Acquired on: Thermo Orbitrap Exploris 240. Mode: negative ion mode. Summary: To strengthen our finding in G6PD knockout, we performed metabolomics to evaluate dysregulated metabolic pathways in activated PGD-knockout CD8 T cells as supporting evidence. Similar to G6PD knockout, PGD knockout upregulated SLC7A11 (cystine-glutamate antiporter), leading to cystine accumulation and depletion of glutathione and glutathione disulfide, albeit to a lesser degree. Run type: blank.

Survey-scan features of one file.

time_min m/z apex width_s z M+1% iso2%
15.39 312.892 7.2e5 38 - - -
15.39 155.002 3.6e5 15 - - -
15.39 198.983 1.9e5 190 - - -
15.39 253.924 1.1e5 35 1 18 -
15.39 313.891 1.0e5 35 1 11 -
15.39 390.867 1.0e5 37 1 21 -
15.42 234.914 1.0e6 38 - - -
15.42 258.950 2.1e5 38 - - -
15.44 96.970 2.3e6 11 - - -
15.44 174.947 1.9e6 18 - - -
15.47 176.936 3.7e5 15 - - -
15.47 278.950 1.1e5 94 - - -
15.49 314.881 5.9e5 100 - - -
15.49 374.846 1.4e5 24 1 15 8
15.52 254.914 1.1e6 100 - - -
15.52 94.981 1.0e6 9 - - -
15.52 121.030 3.4e5 72 - - -
15.52 96.961 2.8e5 29 - - -
15.54 155.002 3.5e5 20 - - -
15.57 89.025 6.7e5 6 - - -
15.62 89.024 7.3e5 12 - - -
15.65 141.017 5.4e5 8 - - -
15.70 78.959 3.4e5 42 - - -
15.73 89.024 6.7e5 43 - - -
15.73 196.895 6.1e5 31 - - -
15.75 96.970 3.5e6 23 - - -
15.80 191.020 4.2e5 35 1 6 -
15.83 78.959 4.4e5 5 - - -
15.83 274.873 3.6e5 51 - - -
15.85 196.895 7.9e5 14 - - -
15.93 194.946 9.6e5 42 - - -
15.93 334.880 2.0e5 38 - - -
15.93 292.924 1.8e5 30 - - -
15.93 314.906 1.7e5 47 - - -
15.96 96.970 4.1e6 8 - - -
15.96 176.936 5.6e5 43 - - -
15.99 96.970 4.1e6 13 - - -
15.99 155.002 3.0e5 11 - - -
15.99 216.929 2.2e5 72 - - -
16.01 78.959 5.8e5 50 - - -
16.04 141.017 7.9e5 11 - - -
16.09 141.017 8.4e5 11 1 4 1
16.09 155.002 3.1e5 6 - - -
16.15 99.006 1.6e5 131 - - -
16.23 155.002 3.2e5 8 - - -
16.25 96.970 4.0e6 22 - - -
16.25 141.017 7.6e5 16 - - -
16.34 194.906 9.4e5 13 - - -
16.34 196.895 5.1e5 80 - - -
16.36 89.024 3.9e6 6 1 6 3
16.36 255.233 7.7e5 9 1 17 -
16.36 283.265 3.9e5 8 1 16 -
16.41 89.024 7.9e6 8 1 3 1
16.41 130.088 1.5e6 6 1 6 -
16.41 174.947 1.4e6 6 - - -
16.41 116.072 5.0e5 6 - - -
16.41 114.056 4.1e5 6 - - -
16.41 191.020 4.0e5 81 - - -
16.41 155.002 3.5e5 11 - - -
16.41 88.040 2.2e5 6 - - -
16.41 112.986 2.2e5 69 - - -
16.41 124.041 1.4e5 6 - - -
16.41 191.056 1.1e5 111 1 16 -
16.41 236.903 1.1e5 55 - - -
16.44 96.970 3.7e6 11 - - -
16.46 194.906 1.2e6 18 - - -
16.56 121.030 3.0e5 27 - - -
16.56 112.986 2.0e5 32 - - -
16.62 96.970 2.9e6 22 - - -
16.62 89.024 2.1e6 19 1 7 2
16.64 174.947 1.6e6 14 - - -
16.64 155.002 4.2e5 14 - - -
16.67 141.017 7.3e5 32 - - -
16.75 174.947 1.7e6 6 - - -
16.75 194.906 1.2e6 6 - - -
16.80 94.981 1.2e6 13 - - -
16.80 141.017 6.7e5 16 - - -
16.83 155.002 4.5e5 13 - - -
16.86 194.906 1.3e6 6 - - -
16.91 94.981 1.3e6 6 - - -
16.96 194.906 1.3e6 31 - - -
16.99 141.017 6.6e5 11 - - -
17.02 195.906 2.1e5 75 - - -
17.04 172.958 5.6e5 42 - - -
17.04 155.002 4.6e5 11 - - -
17.07 96.970 2.2e6 14 - - -
17.07 89.024 9.7e5 11 - - -
17.12 96.970 2.0e6 8 - - -
17.15 172.958 5.7e5 24 - - -
17.15 196.994 1.3e5 200 - - -
17.20 174.947 1.7e6 36 - - -
17.23 96.970 2.0e6 6 - - -
17.23 94.981 1.3e6 29 - - -
17.23 141.017 6.8e5 16 - - -
17.23 155.002 4.5e5 24 - - -
17.31 252.925 1.2e6 99 - - -
17.37 78.959 2.4e5 10 - - -
17.45 96.970 2.1e6 16 - - -
17.45 194.946 3.2e5 36 - - -
17.45 176.936 2.1e5 36 - - -
17.48 89.024 7.3e5 8 - - -
17.53 141.017 6.8e5 28 - - -
17.56 96.970 2.1e6 7 - - -
17.58 155.002 4.3e5 26 - - -
17.61 96.970 2.1e6 11 - - -
17.61 89.024 8.7e5 13 - - -
17.67 96.970 2.1e6 7 - - -
17.69 94.981 1.4e6 23 - - -
17.69 196.895 3.1e5 48 - - -
17.75 174.947 1.8e6 28 - - -
17.75 194.906 1.3e6 31 - - -
17.80 89.024 9.6e6 5 1 3 -
17.80 116.072 5.3e5 5 - - -
17.80 124.041 2.8e5 5 - - -
17.80 103.040 2.3e5 6 - - -
17.80 101.024 1.9e5 6 - - -
17.80 112.986 1.9e5 72 - - -
17.80 129.056 1.5e5 6 - - -
17.80 131.091 1.0e5 5 - - -
17.83 114.056 2.2e5 10 - - -
17.86 89.024 2.3e6 15 1 14 -
17.86 96.970 2.2e6 16 - - -
17.86 194.946 3.5e5 28 - - -
17.86 176.936 2.3e5 28 - - -
17.88 94.981 1.1e6 5 - - -
17.94 94.981 1.2e6 23 - - -
17.99 141.017 6.1e5 23 - - -
17.99 194.947 3.4e5 13 - - -
18.05 176.936 2.3e5 13 - - -
18.07 174.947 1.8e6 13 - - -
18.07 155.002 4.4e5 15 - - -
18.10 121.030 2.6e5 13 - - -
18.13 96.970 2.1e6 10 - - -
18.13 89.025 1.2e6 14 - - -
18.19 94.981 9.5e5 10 - - -
18.25 155.002 4.5e5 7 - - -
18.25 191.020 3.4e5 100 - - -
18.27 194.906 1.3e6 34 - - -
18.30 96.970 2.0e6 19 - - -
18.36 89.025 9.3e5 14 - - -
18.39 94.981 1.2e6 14 - - -
18.39 121.030 2.5e5 96 - - -
18.53 194.906 1.2e6 7 - - -
18.56 96.970 1.8e6 19 - - -
18.56 141.017 5.3e5 7 - - -
18.59 94.981 1.1e6 7 - - -
18.62 155.002 4.5e5 39 - - -
18.65 174.947 1.8e6 87 - - -
18.65 94.981 1.2e6 14 - - -
18.68 141.017 5.3e5 37 - - -
18.86 96.970 1.7e6 16 - - -
18.89 96.970 1.7e6 5 - - -
18.89 194.906 1.2e6 19 - - -
19.07 96.970 1.5e6 7 - - -
19.07 89.025 8.7e5 11 - - -
19.10 194.906 1.1e6 34 - - -
19.30 94.981 1.1e6 13 - - -
19.49 155.002 4.6e5 34 - - -
19.52 172.958 7.0e5 102 - - -
19.67 194.906 1.0e6 9 - - -
19.67 155.002 4.5e5 9 - - -
19.70 96.970 1.1e6 9 - - -
19.91 174.947 1.6e6 11 - - -
